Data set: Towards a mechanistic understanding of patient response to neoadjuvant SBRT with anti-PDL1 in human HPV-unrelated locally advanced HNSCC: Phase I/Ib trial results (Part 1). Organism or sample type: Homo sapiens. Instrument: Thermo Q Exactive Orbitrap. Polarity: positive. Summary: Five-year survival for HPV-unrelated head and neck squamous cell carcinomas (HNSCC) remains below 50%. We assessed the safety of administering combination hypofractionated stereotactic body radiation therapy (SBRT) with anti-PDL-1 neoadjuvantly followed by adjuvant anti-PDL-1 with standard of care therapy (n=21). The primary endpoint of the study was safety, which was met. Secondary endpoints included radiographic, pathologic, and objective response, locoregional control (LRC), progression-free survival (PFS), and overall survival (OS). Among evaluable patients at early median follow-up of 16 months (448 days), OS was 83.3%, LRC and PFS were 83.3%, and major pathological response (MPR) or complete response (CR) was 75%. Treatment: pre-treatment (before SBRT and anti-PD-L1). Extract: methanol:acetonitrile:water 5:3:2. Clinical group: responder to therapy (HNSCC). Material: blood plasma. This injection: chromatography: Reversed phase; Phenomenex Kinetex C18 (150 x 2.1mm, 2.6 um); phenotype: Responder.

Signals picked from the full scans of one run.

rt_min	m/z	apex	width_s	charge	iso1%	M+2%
1.95	171.149	2.8e5	5	-	-	-
1.95	813.682	1.7e5	9	1	52	-
1.95	480.308	1.1e5	9	-	-	-
1.95	130.086	1.0e5	5	-	-	-
1.95	226.216	9.9e4	5	-	-	-
1.95	211.133	8.2e4	4	-	-	-
1.95	199.133	7.4e4	4	-	-	-
1.95	364.194	6.5e4	3	-	-	-
1.95	340.248	6.0e4	3	-	-	-
1.95	190.086	5.5e4	2	-	-	-
1.95	766.572	5.5e4	6	-	-	-
1.95	89.069	4.7e4	7	-	-	-
1.95	796.582	4.4e4	6	-	-	-
1.95	356.070	4.1e4	3	-	-	-
1.95	150.128	4.1e4	4	-	-	-
1.95	179.143	4.0e4	2	-	-	-
1.95	510.392	4.0e4	3	-	-	-
1.95	745.555	3.9e4	7	-	-	-
1.95	99.045	3.6e4	7	-	-	-
1.95	168.077	3.1e4	3	-	-	-
1.95	129.066	2.9e4	6	-	-	-
1.95	749.587	3.2e5	9	-	-	-
1.95	144.982	2.8e5	13	-	-	-
1.95	689.558	2.2e5	10	1	40	-
1.95	480.344	1.9e5	10	-	-	-
1.95	457.183	1.8e5	4	1	28	-
1.95	468.308	1.8e5	5	-	-	-
1.95	785.650	1.7e5	7	-	-	-
1.95	499.348	1.6e5	10	-	-	-
1.95	381.167	1.6e5	3	-	-	-
1.95	810.594	1.5e5	9	-	-	-
1.95	536.270	1.4e5	3	1	32	-
1.95	426.225	1.2e5	3	-	-	-
1.95	729.589	1.1e5	9	1	44	-
1.95	102.055	1.0e5	3	-	-	-
1.95	255.206	9.8e4	3	-	-	-
1.95	759.634	9.8e4	9	-	-	-
1.95	812.670	7.6e4	9	-	-	-
1.95	790.557	7.4e4	7	-	-	-
1.95	185.077	7.0e4	3	-	-	-
1.95	235.133	6.7e4	7	-	-	-
1.95	558.384	6.7e4	3	-	-	-
1.95	330.263	6.2e4	3	-	-	-
1.95	243.159	5.6e4	5	-	-	-
1.95	466.315	5.6e4	2	-	-	-
1.95	136.076	5.5e4	7	-	-	-
1.95	801.618	4.7e4	8	-	-	-
1.95	347.206	4.5e4	2	-	-	-
1.95	315.264	3.8e4	2	-	-	-
1.95	167.070	3.6e4	2	-	-	-
1.95	610.183	3.3e4	4	-	-	-
1.96	226.180	3.0e5	3	-	-	-
1.96	780.552	2.8e5	10	-	-	-
1.96	239.118	2.7e5	4	-	-	-
1.96	244.190	2.5e5	3	-	-	-
1.96	129.091	1.9e5	4	-	-	-
1.96	343.285	1.8e5	6	-	-	-
1.96	242.230	1.3e5	4	-	-	-
1.96	125.000	1.3e5	9	-	-	-
1.96	733.556	1.2e5	9	-	-	-
1.96	514.358	8.5e4	3	-	-	-
1.96	746.604	4.9e4	7	-	-	-
1.96	88.113	4.8e4	8	-	-	-
1.96	269.138	4.4e4	3	-	-	-
1.96	255.159	4.4e4	7	-	-	-
1.96	567.325	4.0e4	3	-	-	-
1.96	727.573	3.4e4	7	-	-	-
1.96	83.487	1.3e5	3	-	-	-
1.96	746.567	9.7e4	9	1	50	-
1.96	476.276	7.5e4	3	-	-	-
1.96	602.410	4.8e4	2	-	-	-
1.96	177.148	3.7e4	2	-	-	-
1.96	165.127	3.5e4	4	-	-	-
1.96	121.101	3.5e4	5	-	-	-
1.97	508.340	1.0e5	7	-	-	-
1.97	470.332	8.9e4	3	-	-	-
1.97	519.244	4.3e4	3	-	-	-
1.97	720.552	3.7e4	5	-	-	-
1.98	275.148	1.7e5	4	-	-	-
1.98	466.291	1.2e5	6	-	-	-
1.98	251.127	9.2e4	4	-	-	-
1.98	343.787	8.6e4	7	-	-	-
1.98	177.091	8.2e4	4	-	-	-
1.98	181.086	8.1e4	4	-	-	-
1.98	292.175	5.1e4	3	-	-	-
1.98	154.123	4.7e4	3	-	-	-
1.98	166.026	4.3e4	4	-	-	-
1.98	281.247	3.7e4	5	-	-	-
1.98	144.138	3.7e4	5	-	-	-
1.98	258.178	3.5e4	2	-	-	-
1.98	249.148	3.1e4	3	-	-	-
1.98	227.164	5.9e4	5	-	-	-
1.98	115.076	3.9e4	4	-	-	-
1.98	345.190	3.8e4	2	-	-	-
1.98	427.295	3.2e4	2	-	-	-
1.99	757.620	3.7e4	2	-	-	-
1.99	257.174	3.0e5	4	-	-	-
1.99	732.552	2.7e5	9	-	-	-
1.99	342.263	2.3e5	4	1	33	-
1.99	482.360	1.5e5	12	1	42	-
1.99	914.558	1.2e5	3	1	44	-
1.99	426.305	7.6e4	3	-	-	-
1.99	133.101	6.9e4	3	-	-	-
1.99	227.200	6.7e4	4	-	-	-
1.99	481.348	6.7e4	5	-	-	-
1.99	494.295	6.3e4	4	-	-	-
1.99	264.268	6.1e4	3	-	-	-
1.99	812.613	5.9e4	9	-	-	-
1.99	386.289	4.9e4	3	-	-	-
1.99	936.539	4.7e4	4	-	-	-
1.99	272.258	4.1e4	3	-	-	-
1.99	256.190	3.8e4	3	-	-	-
1.99	754.535	3.8e4	4	-	-	-
1.99	290.268	3.5e4	2	-	-	-
1.99	322.258	3.4e4	4	-	-	-
1.99	183.149	3.1e4	3	-	-	-
1.99	213.148	3.1e4	2	-	-	-
1.99	737.578	2.8e4	3	-	-	-
1.99	717.588	2.8e4	5	-	-	-
1.99	118.032	2.7e4	2	-	-	-
1.99	704.478	2.7e4	2	-	-	-
1.99	157.049	2.6e4	3	-	-	-
2.00	756.552	3.2e5	9	1	55	-
2.00	275.185	2.8e5	3	1	21	-
2.00	331.247	2.5e5	3	-	-	-
2.00	547.274	2.5e5	3	1	38	-
2.00	295.226	2.3e5	4	-	-	-
2.00	502.292	1.6e5	9	-	-	-
2.00	302.214	1.4e5	4	-	-	-
2.00	781.555	1.3e5	9	-	-	-
2.00	240.232	1.2e5	5	-	-	-
2.00	146.980	1.2e5	9	-	-	-
2.00	223.096	1.2e5	4	-	-	-
2.00	83.081	1.1e5	3	-	-	-
2.00	277.128	1.1e5	3	-	-	-
2.00	744.553	9.2e4	8	-	-	-
2.00	772.583	8.6e4	11	-	-	-
2.00	750.590	8.5e4	8	-	-	-
2.00	356.279	8.4e4	3	-	-	-
2.00	193.122	8.3e4	4	-	-	-
2.00	322.185	8.0e4	3	-	-	-
2.00	730.537	7.9e4	5	-	-	-
2.00	214.180	7.5e4	4	-	-	-
2.00	301.284	7.1e4	3	-	-	-
2.00	832.583	6.3e4	8	1	45	-
2.00	768.552	5.8e4	9	-	-	-
2.00	811.601	5.3e4	8	-	-	-
2.00	770.566	5.2e4	6	1	67	-
2.00	197.153	4.7e4	6	-	-	-
2.00	572.399	4.6e4	1	-	-	-
2.00	203.091	4.5e4	3	-	-	-
2.00	264.180	4.2e4	2	-	-	-
2.00	338.341	3.7e4	7	-	-	-
2.00	277.216	3.6e4	3	-	-	-
2.00	570.260	3.5e4	3	-	-	-
2.00	351.283	3.5e4	3	-	-	-
2.00	311.221	3.2e4	2	-	-	-
2.00	159.084	2.8e4	4	-	-	-
2.00	185.117	2.5e4	5	-	-	-
2.00	118.123	2.0e4	6	-	-	-
2.00	82.639	1.1e5	2	-	-	-
2.00	329.269	5.7e4	6	-	-	-
2.00	616.425	3.9e4	2	-	-	-
2.00	660.451	3.5e4	2	-	-	-
2.00	764.597	3.3e4	4	-	-	-
2.00	236.149	2.4e4	3	-	-	-
2.02	454.292	2.2e5	4	1	22	-
2.02	344.279	1.8e5	4	-	-	-
2.02	230.248	1.8e5	6	-	-	-
2.02	156.138	1.4e5	3	-	-	-
2.02	485.214	8.4e4	3	-	-	-
2.02	163.075	6.1e4	2	-	-	-
2.02	197.165	5.6e4	4	-	-	-
2.02	534.295	5.2e4	4	-	-	-
2.02	199.169	5.2e4	4	-	-	-
2.02	420.258	4.7e4	3	-	-	-
2.02	348.274	4.5e4	3	-	-	-
2.02	336.277	4.4e4	3	-	-	-
2.02	190.050	4.2e4	2	-	-	-
2.02	484.347	4.2e4	3	-	-	-
2.02	767.575	4.1e4	2	-	-	-
2.02	155.143	4.0e4	4	-	-	-
2.02	790.618	3.7e4	6	-	-	-
2.02	321.019	3.6e4	2	-	-	-
2.02	799.666	3.5e4	5	-	-	-
2.02	816.573	3.2e4	5	-	-	-
2.02	510.392	3.1e4	2	-	-	-
2.02	550.386	3.0e4	2	-	-	-
2.02	818.589	2.9e4	4	-	-	-
2.02	594.375	2.6e4	4	-	-	-
2.02	237.872	2.6e4	4	-	-	-
2.02	813.616	2.6e4	3	-	-	-
2.02	225.148	2.5e4	2	-	-	-
2.02	593.157	2.4e4	2	-	-	-
2.02	777.609	2.3e4	5	-	-	-
2.02	108.045	2.1e4	2	-	-	-
2.02	794.566	1.9e4	5	-	-	-
2.02	151.061	1.9e4	2	-	-	-
2.02	622.342	2.1e5	3	1	35	12
2.02	526.292	1.3e5	6	1	23	-
